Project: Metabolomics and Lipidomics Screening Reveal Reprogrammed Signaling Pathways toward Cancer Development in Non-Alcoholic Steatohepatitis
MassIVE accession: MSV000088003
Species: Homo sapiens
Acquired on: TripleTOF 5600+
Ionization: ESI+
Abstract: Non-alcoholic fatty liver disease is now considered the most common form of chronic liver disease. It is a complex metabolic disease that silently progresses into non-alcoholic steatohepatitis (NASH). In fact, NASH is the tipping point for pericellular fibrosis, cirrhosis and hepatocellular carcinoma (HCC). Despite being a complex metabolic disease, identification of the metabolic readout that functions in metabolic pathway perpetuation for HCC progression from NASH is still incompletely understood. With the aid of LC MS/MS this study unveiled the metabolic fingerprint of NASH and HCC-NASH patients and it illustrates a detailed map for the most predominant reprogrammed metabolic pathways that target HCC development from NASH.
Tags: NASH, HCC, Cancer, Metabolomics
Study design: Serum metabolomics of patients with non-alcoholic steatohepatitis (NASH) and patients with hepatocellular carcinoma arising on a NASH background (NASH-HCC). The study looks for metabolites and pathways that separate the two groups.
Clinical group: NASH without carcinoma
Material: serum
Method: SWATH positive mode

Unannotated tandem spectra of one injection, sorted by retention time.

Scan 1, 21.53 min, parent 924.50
m/z: 627.5371,902.5111,919.4732,844.5342,625.5158,907.5339,626.5201,903.4933,845.5143,920.4607,918.4525,904.4884,921.5058,906.5176,909.5452,915.4547,628.5433,798.5427,885.5583,906.2644,904.6401,767.5472
Rel. Int.: 100,98,97,93,89,86,69,68,60,58,57,54,47,45,43,43,42,41,38,37,36,36

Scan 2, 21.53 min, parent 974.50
m/z: 963.4734,844.5154,962.4539,964.4794,965.4761,845.5298,961.4719,959.4250,952.5168,846.4985,849.6124,964.1094,848.5626,962.1503,824.5495,590.3564,769.5460,951.5038,965.6537,958.6099,767.5432,895.5190
Rel. Int.: 100,84,72,65,53,53,47,45,44,44,39,38,37,37,35,35,34,33,32,32,31,31

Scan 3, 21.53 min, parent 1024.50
m/z: 798.5455,844.5169,1011.5905,935.4619,845.5411,590.3639,1021.4194,1022.4467,820.5081,695.4064,1013.6260,1013.3658,936.4557,1008.4628,1021.5844,1000.5309,963.4741,769.5536,1009.7579,1006.4117,1003.4428,828.5160
Rel. Int.: 100,98,93,85,78,71,62,58,55,51,49,49,48,47,44,43,42,40,39,37,37,36

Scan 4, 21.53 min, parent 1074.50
m/z: 798.5416,845.5160,844.5145,1055.4028,1051.3129,820.5518,767.5463,1070.7135,1054.4047,1052.3750,1053.6045,1067.6765,1068.6694,1065.6678,1053.3406,1064.4272,794.5160,992.1190,590.3529,1071.3496,1052.7491,1038.4091
Rel. Int.: 100,94,87,81,76,72,70,64,62,52,50,47,43,43,41,39,39,37,36,35,35,34

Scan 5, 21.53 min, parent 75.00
m/z: 59.0488,69.0449,61.0320,53.0015,65.0361,60.0476,70.0659
Rel. Int.: 100,16,13,11,5,5,4

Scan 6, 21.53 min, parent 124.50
m/z: 118.0849,59.0487,58.0644,59.0717,65.0374,122.0946,121.0289,108.0783,73.0648,93.0559,77.0369,91.0530,119.0908,61.0326,70.0659,79.0524,55.0522,67.0420,115.0545,72.0806,109.0640,64.9280
Rel. Int.: 100,73,32,24,22,22,21,20,16,14,13,12,12,10,10,10,10,9,9,8,8,8

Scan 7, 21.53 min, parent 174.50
m/z: 158.1555,149.0237,135.1015,102.0930,135.0443,163.1283,118.0862,159.1570,162.1241,150.0283,169.0901,121.0267,158.1008,170.0972,57.0707,168.0774,143.0750,163.0394,152.1454,145.0732,112.8962,131.0779
Rel. Int.: 100,41,13,13,12,11,10,9,8,7,7,7,7,7,7,7,7,7,7,7,7,6

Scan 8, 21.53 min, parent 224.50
m/z: 149.0242,205.1594,219.1760,220.1803,159.0670,112.8972,217.1100,214.0912,158.0299,145.1021,206.1681,201.1156,135.1166,177.0550,133.0996,157.1003,207.1658,193.1256,73.0648,121.0289,203.0551,203.1451
Rel. Int.: 100,84,32,31,21,20,19,18,18,18,17,16,16,16,15,15,15,15,13,13,13,13

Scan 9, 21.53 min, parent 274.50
m/z: 149.0244,150.0281,256.3010,205.0876,270.2819
Rel. Int.: 100,10,8,7,6

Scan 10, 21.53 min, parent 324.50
m/z: 313.2754,314.2769,312.3620,239.2376,304.3035,305.2474,57.0691,112.8949,240.2417,95.0854,151.0968,71.0851,123.1171,279.2389,257.2512,109.0999,311.2530,249.1833,315.1723,281.2172,147.0808,319.2685
Rel. Int.: 100,28,26,24,13,13,10,9,9,8,7,7,7,7,7,7,6,6,6,6,6,5

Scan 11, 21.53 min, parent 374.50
m/z: 338.3419,353.2635,365.1837,149.0246,195.1226,289.2531,132.1014,363.3067,339.3462,371.2576,369.2433,112.8949,368.3189,321.3169,348.3265,370.3336,366.1959,354.2693,133.0901,151.0968,86.0962,367.1834
Rel. Int.: 100,63,63,53,34,28,26,26,23,20,20,19,16,15,15,15,15,14,14,14,13,12

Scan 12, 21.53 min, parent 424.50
m/z: 415.2812,416.3095,239.1482,417.3280,418.3315,403.2855,421.3520,405.1522,419.2546,185.0811,129.0181,166.0854,133.0856,112.8967,422.3491,411.3125,273.0965,397.3069,329.1577,149.0227,421.2672,409.2902
Rel. Int.: 100,74,62,56,36,35,33,33,31,31,26,25,25,22,18,17,16,16,16,15,15,15

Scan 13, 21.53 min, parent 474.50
m/z: 459.3057,429.3197,411.3088,469.3146,283.1725,465.3699,460.3077,341.0186,429.0858,456.2912,445.1149,454.3868,465.3098,470.2434,464.3632,430.3319,412.3173,466.3682,457.2897,470.3171,466.2771,112.8940
Rel. Int.: 100,99,67,66,49,42,36,34,32,31,30,27,25,24,23,22,21,21,21,21,21,19

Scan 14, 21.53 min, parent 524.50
m/z: 419.3565,475.4149,281.0507,503.3348,184.0716,149.0585,420.3586,509.4013,522.5986,503.1065,167.0687,504.3409,505.3245,519.1522,476.4166,282.0539,520.3373,508.5847,506.3559,510.3600,283.0496,517.3286
Rel. Int.: 100,89,70,67,56,48,33,33,33,32,32,32,28,28,26,24,20,19,17,17,15,15

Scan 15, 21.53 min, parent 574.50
m/z: 552.4035,553.4077,184.0739,550.6318,570.4567,569.4359,551.6320,554.4105,562.3244,534.3962,104.1079,571.4565,551.3748,563.3349,531.2852,555.4303,535.4004
Rel. Int.: 100,46,29,25,23,17,14,13,13,10,9,6,6,5,5,4,4

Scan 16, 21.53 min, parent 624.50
m/z: 610.1862,606.4531,355.0708,614.4809,607.4496,612.1801,611.1892,611.3690,615.4611,609.4586,600.5099,356.0733,184.0748,221.0839,610.4583,613.1870,614.1818,601.3911,589.4434,621.3964,499.2389,555.2999
Rel. Int.: 100,98,74,61,59,56,52,37,35,34,29,29,27,25,23,22,21,21,20,19,19,19

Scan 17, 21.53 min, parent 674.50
m/z: 545.3131,601.3767,663.4303,527.3005,657.4301,323.1858,489.2480,546.3151,259.1716,267.1241,433.1879,415.1779,665.4372,471.2377,184.0732,664.4650,655.4176,658.5122,602.3759,528.3086,659.4062,429.0832
Rel. Int.: 100,62,60,58,50,49,43,43,34,34,31,29,27,26,23,22,22,22,21,20,20,18

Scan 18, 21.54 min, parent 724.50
m/z: 184.0728,703.5734,704.5772,707.5059,705.5727,185.0770,706.5392,719.5605,709.4877,708.5052,718.5681,682.4579,702.5411,717.5862,701.3991,381.1584,715.5718
Rel. Int.: 100,47,22,15,13,12,11,7,6,6,6,5,5,5,5,4,4

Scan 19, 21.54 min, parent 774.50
m/z: 760.5839,184.0737,761.5883,756.5521,767.5496,768.5667,758.5649,757.5551,769.5652,762.5895,759.5743,770.5692,772.5682,739.4672,185.0781,751.5646,754.5381,753.5636,752.5627,740.4696,766.5587,763.5867
Rel. Int.: 100,53,53,43,28,26,24,21,19,17,16,15,14,12,9,9,8,6,6,6,5,5

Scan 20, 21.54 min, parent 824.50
m/z: 806.5695,807.5743,810.5980,184.0739,808.5798,820.5298,811.6128,812.6149,822.5383,821.5329,804.5591,785.4562,818.5160,809.5845,813.6234,819.5090,805.5643,786.4589,800.5432,802.5413,761.4592,185.0782
Rel. Int.: 100,63,33,29,28,22,22,17,14,12,11,10,10,9,7,6,6,5,5,5,4,4

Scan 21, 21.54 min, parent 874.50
m/z: 599.5073,850.5613,600.5072,870.5374,872.5421,860.5399,851.5799,859.5192,871.5566,861.5325,856.5292,858.5545,852.5806,866.5374,862.5542,868.5370,857.5178,806.5629,798.5330,807.5662,625.5305,856.5756
Rel. Int.: 100,56,52,47,47,39,36,36,34,30,29,29,26,26,25,24,22,21,20,20,19,18

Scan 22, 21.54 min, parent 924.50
m/z: 627.5356,625.5153,902.4977,626.5214,844.5229,919.4819,907.5222,845.5320,918.4446,904.4894,924.4920,903.5605,887.5563,628.5312,921.5089,798.5452,920.4589,909.5443,901.5184,910.5417,905.4963,911.5493
Rel. Int.: 100,90,57,50,47,45,44,42,40,40,39,39,36,35,30,30,29,29,28,27,25,23

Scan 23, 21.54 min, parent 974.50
m/z: 963.4796,844.5255,767.5358,824.5576,961.4597,964.4838,956.4752,845.5300,965.4781,962.4630,957.7035,972.1466,820.5020,798.5356,848.5598,960.4439,960.1644,591.3741,970.3918,963.3665,959.6774,957.5941
Rel. Int.: 100,58,50,47,45,45,45,44,42,39,36,34,32,32,32,30,30,30,29,27,26,26

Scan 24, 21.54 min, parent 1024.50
m/z: 844.5324,798.5376,1020.4803,845.5319,1014.4262,848.5417,767.5200,1001.5215,590.3524,1009.3403,935.4563,1015.6005,768.5421,741.5375,769.5509,1019.4337,1012.3717,1019.3892,1006.7014,1013.4189,1004.4048,799.5410
Rel. Int.: 100,92,84,69,63,56,55,53,50,50,48,44,41,41,40,40,40,38,38,36,35,35

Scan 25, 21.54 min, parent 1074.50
m/z: 798.5511,845.5404,844.5281,1056.3888,767.5430,1063.8473,942.1745,1067.6497,1060.7347,1064.3346,1058.4126,1051.3646,1068.7596,1071.6089,1057.3303,1051.2365,590.3626,1070.3716,768.5280,1070.8013,1072.3552,1050.7263
Rel. Int.: 100,97,76,63,61,60,60,57,56,52,50,48,46,43,43,43,42,41,40,39,39,39

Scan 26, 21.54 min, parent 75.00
m/z: 59.0489,53.0022,60.0445,69.0436,61.0283,53.0385,51.0232,65.0379,55.0534,60.0788
Rel. Int.: 100,18,17,10,8,7,5,5,5,4

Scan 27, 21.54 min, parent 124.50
m/z: 59.0502,118.0860,58.0660,65.0395,121.0313,122.0948,117.0798,107.0745,91.0536,73.0659,108.0823,77.0398,78.0373,121.0793,72.0820,59.0729,109.0103,70.0666,67.0520,120.0848,119.0857,114.0896
Rel. Int.: 100,92,46,37,25,24,24,23,20,19,18,17,17,16,16,15,14,13,12,11,10,10

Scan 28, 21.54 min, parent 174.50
m/z: 158.1526,149.0233,102.0902,150.0263,135.0435,159.0844,158.0953,159.1568,91.0536,156.0800,130.0614,135.1138,152.1415,170.0927,80.0455,57.0695,115.0512,112.8933,77.0380,105.0684,65.0378,93.0623
Rel. Int.: 100,33,16,12,12,10,10,10,9,9,8,8,8,8,8,7,7,7,7,7,7,7

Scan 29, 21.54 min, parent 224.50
m/z: 149.0244,205.1567,219.1772,220.1832,159.0701,217.1072,207.1696,214.0922,135.1172,161.1041,218.1216,121.0291,119.0841,214.2494,173.0793,112.8962,145.1009,131.0881,57.0703,129.0606,177.0550,208.1721
Rel. Int.: 100,90,32,29,28,26,23,16,15,15,15,15,15,14,14,14,14,13,13,13,13,12

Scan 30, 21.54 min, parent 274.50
m/z: 149.0231,150.0267,205.0853,256.2990,270.2796
Rel. Int.: 100,13,8,7,4
